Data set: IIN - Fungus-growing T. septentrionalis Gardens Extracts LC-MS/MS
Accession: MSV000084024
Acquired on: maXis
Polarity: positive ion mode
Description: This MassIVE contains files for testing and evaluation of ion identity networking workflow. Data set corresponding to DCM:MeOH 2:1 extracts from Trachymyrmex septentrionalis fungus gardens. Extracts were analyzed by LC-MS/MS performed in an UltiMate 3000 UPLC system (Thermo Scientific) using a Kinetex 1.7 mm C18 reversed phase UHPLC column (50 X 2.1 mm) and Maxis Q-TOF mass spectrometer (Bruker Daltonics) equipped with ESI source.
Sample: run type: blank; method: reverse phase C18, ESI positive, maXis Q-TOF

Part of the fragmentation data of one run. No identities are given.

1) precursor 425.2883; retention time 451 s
mz,intensity
98.067,8
150.196,5
160.087,15
168.883,10
256.113,13
299.159,11
312.266,14
407.053,8
409.307,14
425.288,100

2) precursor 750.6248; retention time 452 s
mz,intensity
98.061,12
133.105,10
217.183,15
226.874,15
264.908,7
280.248,13
390.277,5
401.170,13
415.311,14
432.698,15
488.337,10
488.383,20
489.359,9
489.411,9
498.364,9
588.912,7
612.512,10
615.486,8
616.118,9
622.039,7
658.262,11
659.282,8
666.633,7
680.495,9
710.929,8
736.623,10
747.496,11
747.648,18
748.649,9
750.615,100

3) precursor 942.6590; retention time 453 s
mz,intensity
181.948,13
265.237,6
281.274,10
282.280,33
300.124,8
300.291,32
301.284,13
319.957,8
420.917,11
475.803,7
554.994,8
591.525,6
603.546,7
612.014,10
634.663,11
635.340,7
644.016,12
647.615,8
665.634,19
680.574,6
682.634,100
683.484,6
683.639,14
684.646,7
686.665,6
702.642,7
739.434,8
741.482,8
744.102,9
761.582,12
796.338,12
809.396,9
823.255,9
868.751,12
884.418,8
941.148,8

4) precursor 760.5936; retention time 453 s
mz,intensity
135.123,9
144.106,7
162.105,8
184.038,8
184.076,100
236.161,13
260.810,8
314.276,12
321.253,7
360.015,9
364.165,8
393.251,10
395.344,7
423.293,9
474.983,7
480.404,8
484.412,10
496.264,8
498.386,13
500.370,11
501.424,9
502.429,19
507.448,6
573.080,9
575.505,37
576.524,7
577.509,44
578.516,7
628.484,9
673.544,28
674.524,17
700.445,9
701.593,9
721.380,8
757.222,12
760.601,33

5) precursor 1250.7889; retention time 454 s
mz,intensity
162.076,17
232.141,13
324.153,13
328.129,12
401.098,15
422.125,11
487.220,13
534.788,6
542.316,8
554.984,15
575.492,9
584.180,15
585.154,16
589.516,11
590.788,7
644.020,20
655.461,9
666.649,100
667.175,6
667.582,10
667.642,42
668.650,25
697.432,13
706.642,9
750.686,9
760.623,10
774.618,7
864.981,10
908.650,10
1019.586,6
1158.949,8
1195.076,6
1207.490,8
1221.114,8
1246.715,16
1250.789,9

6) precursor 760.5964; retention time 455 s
mz,intensity
109.100,16
119.089,12
123.113,12
135.116,19
163.149,17
184.075,100
185.085,15
187.147,11
207.175,20
208.894,21
236.149,15
239.234,17
263.243,13
364.288,16
401.681,14
412.385,19
421.267,12
426.828,21
442.813,15
498.392,54
502.410,17
564.351,16
575.520,21
577.388,12
577.515,22
600.500,15
612.030,19
644.634,21
647.600,14
673.554,15
674.540,14
694.431,20
713.867,12
716.331,11
758.563,18
760.603,19

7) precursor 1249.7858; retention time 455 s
mz,intensity
162.079,27
262.008,12
282.272,15
301.219,10
304.128,10
358.229,7
404.309,9
470.784,8
490.357,7
558.338,6
584.160,11
586.933,8
596.865,7
607.482,9
631.622,6
652.592,12
666.637,100
667.633,62
668.633,14
696.399,7
731.006,14
758.586,7
760.605,12
787.027,7
841.919,6
866.551,8
910.669,8
926.640,6
1023.579,10
1089.761,12
1102.455,10
1149.254,7
1153.987,8
1169.966,6
1191.275,12
1245.761,10

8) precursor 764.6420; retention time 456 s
mz,intensity
162.096,7
163.994,6
168.079,7
180.999,8
184.075,25
185.075,15
192.009,12
236.158,15
237.161,17
255.112,7
257.897,7
304.185,8
325.281,6
417.291,7
480.380,7
482.381,9
484.392,5
498.376,25
500.392,16
502.412,15
503.417,15
575.222,7
575.490,10
577.471,8
577.529,9
578.521,16
582.760,5
589.004,6
673.555,7
696.973,5
700.928,7
760.616,6
761.603,9
761.793,9
762.614,29
764.645,100

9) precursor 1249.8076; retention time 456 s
mz,intensity
178.901,14
364.794,13
394.825,21
422.105,28
423.111,28
423.136,18
491.187,10
584.162,19
648.623,8
652.623,17
653.638,10
666.588,12
666.644,100
667.644,65
668.651,33
684.652,12
749.498,12
763.282,18
774.940,11
787.035,16
788.526,7
800.391,16
819.066,14
839.580,9
874.414,12
925.505,15
1087.761,7
1088.749,20
1117.178,7
1136.065,9
1194.568,10
1200.224,14
1202.877,7
1207.804,10
1239.557,9
1246.565,8

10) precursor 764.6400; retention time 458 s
mz,intensity
118.126,5
155.146,4
163.146,7
184.073,7
185.085,7
192.000,4
236.144,11
243.037,5
246.729,4
265.249,6
338.272,5
341.321,7
365.214,4
383.157,4
402.945,5
466.699,4
484.423,6
499.411,6
500.399,16
501.400,6
502.414,23
503.407,11
575.514,4
576.499,4
577.477,4
577.520,13
673.555,4
674.544,7
675.542,4
675.580,6
726.356,4
735.580,5
760.584,5
761.606,13
762.622,7
764.642,100

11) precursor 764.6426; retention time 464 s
mz,intensity
96.926,5
125.003,4
144.103,7
184.074,9
190.852,4
192.007,6
236.131,5
239.234,7
265.253,6
266.246,4
301.268,6
352.285,7
431.340,6
483.387,6
484.399,7
498.371,14
499.377,6
500.377,6
500.417,6
502.409,35
503.423,7
515.291,5
555.096,5
577.509,12
577.551,8
578.538,5
674.541,13
674.718,5
675.543,7
687.568,7
760.594,5
761.282,4
761.514,5
761.625,8
762.619,6
764.639,100

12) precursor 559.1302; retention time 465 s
mz,intensity
140.070,1
176.134,2
179.155,2
207.035,3
209.022,2
223.068,8
225.043,5
225.066,5
226.041,5
227.043,6
228.051,2
266.999,2
267.099,2
267.999,2
268.991,2
283.051,4
285.017,2
286.015,3
287.013,5
288.013,5
299.062,5
300.064,3
301.061,2
301.185,2
302.065,3
356.072,5
357.071,8
358.083,2
359.065,4
368.314,1
374.101,1
376.068,1
433.391,2
455.033,2
557.584,1
559.134,100

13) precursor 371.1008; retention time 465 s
mz,intensity
149.045,2
151.024,5
151.146,6
167.057,13
168.053,9
169.020,7
201.956,4
207.034,7
223.072,6
250.970,11
265.026,4
266.914,7
266.999,55
267.062,2
267.869,2
268.000,17
268.979,5
269.056,2
269.964,3
270.950,13
281.054,17
282.055,3
283.045,12
285.009,100
286.034,8
287.009,8
299.063,29
300.064,11
301.068,5
301.164,4
341.035,4
355.068,17
356.065,4

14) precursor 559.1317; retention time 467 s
mz,intensity
223.057,9
225.054,4
226.041,9
226.891,7
227.040,9
267.953,4
284.973,6
285.012,8
287.007,4
289.017,4
299.065,8
300.061,7
301.054,2
303.022,4
356.067,4
356.090,6
357.071,12
358.076,3
373.076,6
413.186,7
470.037,4
499.489,4
556.535,5
556.578,10
559.128,100

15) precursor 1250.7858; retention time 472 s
mz,intensity
140.064,9
155.090,9
261.036,9
300.309,10
324.134,8
371.151,8
422.113,8
422.145,9
467.346,5
511.188,7
542.001,7
576.349,7
584.177,5
585.075,9
585.168,21
601.534,7
666.579,16
666.651,100
667.646,53
668.631,14
668.699,12
704.618,8
767.497,7
793.534,6
802.322,9
806.477,6
850.936,6
909.013,6
956.516,6
978.284,6
1023.700,9
1088.693,6
1117.573,6
1159.620,5
1183.760,7
1250.774,7

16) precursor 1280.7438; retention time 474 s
mz,intensity
262.085,13
285.219,10
316.889,14
326.135,7
362.314,11
413.193,15
439.236,16
468.278,14
511.133,11
513.174,9
521.456,12
580.522,11
603.552,20
682.548,9
682.633,100
683.631,25
684.630,11
685.630,15
694.675,14
701.422,19
713.010,9
747.549,13
760.582,13
786.599,10
889.822,9
914.849,8
945.227,14
981.197,12
1032.984,12
1086.219,7
1095.029,7
1100.362,8
1111.344,16
1120.717,9
1185.779,8
1235.810,11

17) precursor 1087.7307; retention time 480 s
mz,intensity
145.090,8
162.077,12
175.121,6
216.131,10
260.167,7
323.278,7
337.281,7
342.219,9
348.984,5
363.214,6
369.223,11
405.944,9
422.110,23
424.107,9
440.242,6
440.405,6
468.241,7
484.228,6
491.258,6
523.476,9
523.522,10
536.645,7
601.692,6
602.516,8
666.641,100
667.642,73
668.637,10
702.997,6
720.468,5
808.567,6
829.720,5
915.014,5
947.362,5
957.760,8
1010.119,7
1087.739,13

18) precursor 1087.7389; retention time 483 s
mz,intensity
162.077,38
170.060,8
259.158,8
282.288,8
297.832,7
300.290,18
315.052,9
360.794,5
383.210,6
422.104,13
423.095,7
431.116,5
524.483,6
564.353,13
567.328,5
573.469,7
576.192,8
648.641,6
649.641,11
666.582,5
666.642,100
667.639,49
668.635,11
669.657,8
684.667,7
736.432,5
750.389,5
753.075,6
760.622,9
836.624,7
969.517,6
975.662,5
1070.559,6
1084.771,8
1085.664,8
1087.747,10

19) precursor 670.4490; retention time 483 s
mz,intensity
122.017,23
145.085,7
149.136,15
155.013,10
175.129,11
177.124,15
196.867,10
205.154,16
249.149,11
274.238,8
277.836,13
281.051,7
294.277,10
300.071,19
518.859,7
540.026,5
575.467,12
575.511,45
583.440,10
615.783,11
622.028,100
622.968,14
623.011,22
623.860,6
628.950,11
643.953,14
651.026,16
659.685,7
668.582,10
670.445,87

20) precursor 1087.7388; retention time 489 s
mz,intensity
98.990,8
142.023,6
144.054,10
145.086,8
162.055,7
162.078,11
163.078,7
195.136,6
227.090,8
261.042,9
282.274,6
300.292,12
301.283,6
343.209,6
369.055,7
380.382,7
403.234,7
422.107,33
423.129,6
496.018,7
531.100,7
537.460,6
569.957,7
575.498,8
577.510,5
649.641,5
666.072,7
666.635,100
667.638,30
668.647,19
760.460,7
765.109,7
772.637,7
805.960,7
959.284,7
1087.740,26

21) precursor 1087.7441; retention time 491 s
mz,intensity
162.078,28
221.227,6
246.864,5
259.169,5
283.275,6
300.291,5
301.276,6
309.916,6
324.065,6
400.340,4
421.884,4
422.100,13
426.415,5
468.279,5
477.216,4
489.828,5
508.442,4
514.062,5
531.134,6
537.458,5
537.492,7
538.503,4
568.708,5
575.497,7
599.692,5
649.630,5
666.641,100
667.643,26
668.661,11
760.601,9
822.566,4
834.357,6
861.539,4
1083.619,4
1084.715,5
1087.742,9

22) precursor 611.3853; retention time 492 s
mz,intensity
223.068,11
256.889,19
272.979,14
281.100,11
314.274,10
503.309,7
516.182,11
517.357,8
558.011,9
565.323,16
569.325,8
588.388,9
590.357,9
609.343,13
611.385,100

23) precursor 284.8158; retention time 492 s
mz,intensity
180.909,52
211.886,62
217.884,55
218.862,92
222.863,68
232.975,53
240.280,89
280.215,28
283.137,100
283.251,76

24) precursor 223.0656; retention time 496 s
mz,intensity
96.939,17
130.943,7
135.971,7
137.967,7
149.051,7
155.974,11
164.984,5
169.040,12
169.882,7
171.015,8
185.101,5
189.022,8
191.002,59
192.004,14
206.792,4
207.034,100
207.998,7
208.033,6
209.014,72
210.001,7
214.961,8

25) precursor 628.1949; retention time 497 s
mz,intensity
147.068,3
149.047,8
207.032,12
208.031,3
223.065,44
224.067,13
225.044,18
226.050,3
266.999,16
268.003,6
268.999,3
281.050,19
282.052,6
283.049,4
285.011,26
286.007,6
287.009,6
297.087,5
299.060,36
300.062,7
301.059,4
341.016,16
342.022,3
343.008,3
355.070,100
356.073,25
357.035,3
357.066,18
359.031,14
360.031,4
361.037,3
371.104,15
372.101,5
373.096,6
429.091,7
625.043,4

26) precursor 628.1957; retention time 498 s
mz,intensity
147.061,9
149.047,8
171.016,7
186.894,6
207.035,12
223.063,44
225.041,22
225.074,8
227.042,7
239.101,8
267.002,48
268.830,7
268.977,7
269.001,9
281.052,32
282.207,8
285.011,59
286.007,23
286.050,8
297.081,15
299.064,67
300.066,30
301.060,26
341.023,22
342.012,9
343.016,12
355.076,100
356.071,33
357.065,25
358.076,7
359.025,23
360.026,15
371.106,23
372.105,16
419.995,7
429.079,7

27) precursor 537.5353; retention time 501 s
mz,intensity
147.115,2
175.148,5
184.029,4
273.801,5
281.292,4
281.323,2
282.281,100
283.284,48
284.277,4
285.048,3
299.299,12
300.311,17
328.816,4
377.445,6
498.242,3
520.811,2
521.378,6
532.363,3
534.521,3
537.539,4

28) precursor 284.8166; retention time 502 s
mz,intensity
109.065,82
130.072,54
179.146,64
197.136,53
226.098,81
227.162,47
228.118,55
240.172,50
240.241,23
261.909,35
263.899,42
282.217,100
283.116,68
283.200,31

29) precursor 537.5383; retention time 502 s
mz,intensity
135.071,10
145.102,6
151.089,9
184.899,3
185.024,9
231.054,7
280.182,5
281.292,7
281.319,15
282.278,100
282.727,3
282.823,5
283.279,38
283.346,5
285.005,7
285.281,5
299.299,36
300.308,12
323.259,6
333.296,9
350.264,7
363.796,5
375.309,7
432.754,4
433.207,8
466.243,5

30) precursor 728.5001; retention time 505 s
mz,intensity
175.149,13
242.850,13
271.189,15
285.766,11
291.212,15
309.253,12
331.210,9
337.095,12
349.256,10
349.297,10
376.225,10
391.218,14
420.040,10
451.752,10
453.087,14
489.344,12
489.963,12
506.909,15
548.287,9
559.312,9
560.422,8
589.509,10
589.535,13
591.519,25
611.454,21
629.554,9
637.017,8
641.497,10
648.507,17
688.440,10
711.222,10
724.631,17
725.490,16
725.612,14
726.495,12
728.501,100

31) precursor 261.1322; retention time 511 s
mz,intensity
173.098,8
174.866,11
184.156,5
184.237,5
201.130,11
218.123,5
220.104,15
248.225,9
261.130,100

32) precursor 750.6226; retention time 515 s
mz,intensity
117.090,3
124.086,4
159.119,5
163.146,5
177.986,4
238.063,5
284.818,7
285.256,3
298.189,4
314.988,4
323.152,3
326.268,3
329.257,4
336.996,4
339.295,3
366.109,3
413.276,5
477.833,3
481.375,3
488.319,4
494.414,4
506.687,3
510.758,5
537.259,3
546.652,4
575.501,6
576.859,3
603.247,3
606.333,4
606.543,5
676.601,3
722.538,8
732.579,3
734.599,3
747.646,4
750.622,100

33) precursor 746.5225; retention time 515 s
mz,intensity
117.091,29
175.138,37
184.879,19
190.019,25
233.174,19
247.241,19
265.112,18
313.198,18
314.208,23
325.280,18
339.186,17
339.232,20
388.254,22
388.962,29
419.246,24
419.374,20
423.045,16
429.258,25
433.100,22
460.002,16
544.893,19
552.539,23
561.528,22
563.513,21
564.373,17
564.507,23
578.522,21
601.517,27
602.525,16
603.524,100
603.610,28
604.543,48
605.548,28
631.555,17
738.496,22
744.634,16

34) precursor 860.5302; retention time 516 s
mz,intensity
165.103,16
182.977,11
184.072,19
240.046,16
278.217,12
283.023,25
289.211,12
305.307,11
336.065,11
416.395,15
433.282,13
442.278,15
470.283,16
478.344,19
481.094,16
494.103,18
512.339,15
550.374,15
565.413,12
579.520,19
580.292,29
589.008,11
597.495,13
627.378,13
628.768,17
695.464,16
696.525,16
702.004,22
704.493,18
707.243,12
729.035,11
760.541,14
768.310,11
775.516,12
858.521,11
860.532,100

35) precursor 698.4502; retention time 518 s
mz,intensity
121.099,9
147.124,14
168.000,10
175.114,12
175.135,10
243.127,11
256.258,14
299.069,9
316.097,10
335.220,19
337.228,9
344.793,11
355.252,12
360.042,10
360.772,11
364.280,12
377.296,12
393.014,10
400.996,10
415.223,14
458.236,10
561.510,10
575.511,25
576.501,10
577.530,23
578.539,10
597.454,10
597.493,23
599.510,19
600.509,19
603.535,16
604.505,14
679.227,9
682.317,10
695.453,20
698.447,100

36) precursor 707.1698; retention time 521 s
mz,intensity
124.086,2
125.058,4
137.130,3
173.077,4
224.066,6
225.019,3
225.055,3
227.041,3
247.954,3
281.047,2
282.068,2
285.023,3
298.079,5
299.060,10
300.068,6
301.053,3
327.273,2
343.031,5
352.328,2
355.066,8
356.076,6
357.069,8
358.025,2
358.069,3
359.057,4
360.033,2
362.027,3
371.098,3
409.302,2
414.068,2
563.506,2
589.494,2
596.470,2
628.461,3
655.467,3
707.167,100

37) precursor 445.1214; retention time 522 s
mz,intensity
147.066,39
149.045,35
149.065,13
167.057,57
168.081,11
169.053,12
169.102,11
207.033,22
208.033,13
209.012,8
223.071,19
225.045,56
225.077,10
227.028,11
239.094,8
266.995,11
281.056,17
285.019,20
301.065,13
324.986,19
325.983,9
326.989,8
341.019,100
342.024,23
342.974,9
343.012,19
344.004,12
344.019,14
357.100,13
358.980,14
359.029,77
359.071,23
360.034,12
360.073,14
361.036,13
399.259,12

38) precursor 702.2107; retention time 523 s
mz,intensity
147.068,6
149.047,15
167.060,5
207.033,6
221.089,6
223.067,25
224.065,8
225.044,18
226.046,5
267.003,15
268.005,5
281.054,28
282.055,7
285.012,19
286.010,9
287.014,5
297.085,8
298.080,4
299.065,43
300.064,9
301.069,7
341.020,25
342.010,4
343.024,4
355.071,100
356.073,28
357.067,13
359.031,36
360.033,6
361.029,7
371.105,26
372.110,8
429.093,37
430.087,6
445.125,4
446.117,4

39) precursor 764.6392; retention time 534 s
mz,intensity
95.087,8
107.969,6
109.099,7
117.093,7
121.100,6
123.115,14
162.111,8
177.162,6
184.076,12
236.146,50
237.160,6
239.241,6
265.250,9
361.803,7
411.340,7
418.180,7
448.333,6
454.546,7
480.370,10
482.379,7
483.388,6
498.370,21
500.389,26
501.403,10
502.410,33
503.425,14
576.497,8
578.499,7
579.548,6
585.677,7
604.534,6
673.533,7
674.541,10
686.563,6
761.608,8
764.635,100

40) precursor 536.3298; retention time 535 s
mz,intensity
170.061,16
225.189,6
226.941,5
231.137,12
242.029,16
253.045,54
271.241,20
282.280,93
283.284,8
287.802,15
299.312,22
307.154,6
307.798,15
309.106,100
310.341,7
311.305,15
314.807,8
316.794,11
318.332,5
318.788,13
326.820,9
332.255,10
332.916,5
363.798,20
365.169,63
366.161,10
371.175,12
406.184,6
408.782,17
410.788,7
415.036,12
421.227,26
426.781,7
455.780,15
499.254,7
506.396,14
